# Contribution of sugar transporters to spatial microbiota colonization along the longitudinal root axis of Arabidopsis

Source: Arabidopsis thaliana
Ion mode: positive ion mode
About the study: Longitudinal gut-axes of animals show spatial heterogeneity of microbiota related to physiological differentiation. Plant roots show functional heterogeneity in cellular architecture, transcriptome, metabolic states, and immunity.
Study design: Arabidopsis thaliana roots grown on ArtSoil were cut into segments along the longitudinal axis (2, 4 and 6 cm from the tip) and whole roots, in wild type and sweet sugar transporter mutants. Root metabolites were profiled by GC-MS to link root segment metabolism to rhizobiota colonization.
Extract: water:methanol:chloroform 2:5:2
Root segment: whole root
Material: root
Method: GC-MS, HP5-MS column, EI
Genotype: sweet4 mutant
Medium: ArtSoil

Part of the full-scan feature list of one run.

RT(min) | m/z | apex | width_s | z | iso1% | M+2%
5.86 | 142.0 | 1.6e3 | 2 | - | - | -
5.86 | 175.1 | 1.0e4 | 1 | 1 | 14 | 11
5.86 | 160.0 | 3.1e3 | 1 | 1 | 20 | -
5.87 | 219.1 | 2.7e3 | 2 | 1 | 26 | -
5.87 | 129.1 | 2.3e3 | 3 | - | - | -
5.90 | 179.0 | 1.7e3 | 1 | - | - | -
5.93 | 197.0 | 3.2e3 | 1 | 1 | 23 | -
5.93 | 241.0 | 2.9e3 | 1 | 1 | 18 | 9
5.94 | 137.0 | 3.9e3 | 1 | - | - | -
5.94 | 120.0 | 3.4e3 | 2 | - | - | -
5.94 | 122.9 | 2.6e3 | 1 | - | - | -
5.94 | 95.0 | 2.2e3 | 2 | - | - | -
5.94 | 136.0 | 1.0e4 | 2 | - | - | -
5.94 | 97.0 | 6.0e3 | 2 | - | - | -
5.94 | 83.0 | 3.1e3 | 2 | - | - | -
5.94 | 93.0 | 2.9e3 | 2 | - | - | -
5.94 | 137.9 | 2.5e3 | 1 | - | - | -
5.94 | 92.0 | 2.4e3 | 2 | - | - | -
5.94 | 99.0 | 2.3e3 | 2 | - | - | -
5.94 | 124.0 | 1.6e3 | 2 | - | - | -
5.95 | 181.0 | 7.6e3 | 1 | 1 | 14 | -
5.95 | 139.0 | 1.8e3 | 2 | - | - | -
5.95 | 112.1 | 3.7e3 | 2 | - | - | -
5.95 | 180.0 | 1.7e3 | 2 | - | - | -
5.95 | 140.0 | 2.0e3 | 2 | - | - | -
5.96 | 211.0 | 1.6e3 | 1 | - | - | -
5.97 | 279.1 | 1.0e4 | 1 | 1 | 26 | 24
5.97 | 193.0 | 5.6e3 | 1 | 1 | 23 | 10
5.97 | 247.0 | 4.3e3 | 1 | 1 | 23 | -
5.97 | 189.0 | 4.2e3 | 1 | - | - | -
5.97 | 263.0 | 3.8e3 | 1 | 1 | 20 | -
5.97 | 176.9 | 3.3e3 | 1 | 1 | 23 | -
5.97 | 265.0 | 3.2e3 | 1 | 1 | 24 | 21
5.97 | 205.0 | 2.3e3 | 1 | - | - | -
5.97 | 202.9 | 1.8e3 | 1 | - | - | -
5.97 | 162.9 | 1.6e3 | 1 | - | - | -
5.98 | 154.0 | 3.4e3 | 1 | - | - | -
5.99 | 113.1 | 4.9e3 | 2 | - | - | -
5.99 | 115.0 | 3.9e3 | 3 | - | - | -
5.99 | 171.1 | 3.7e3 | 2 | 1 | 17 | -
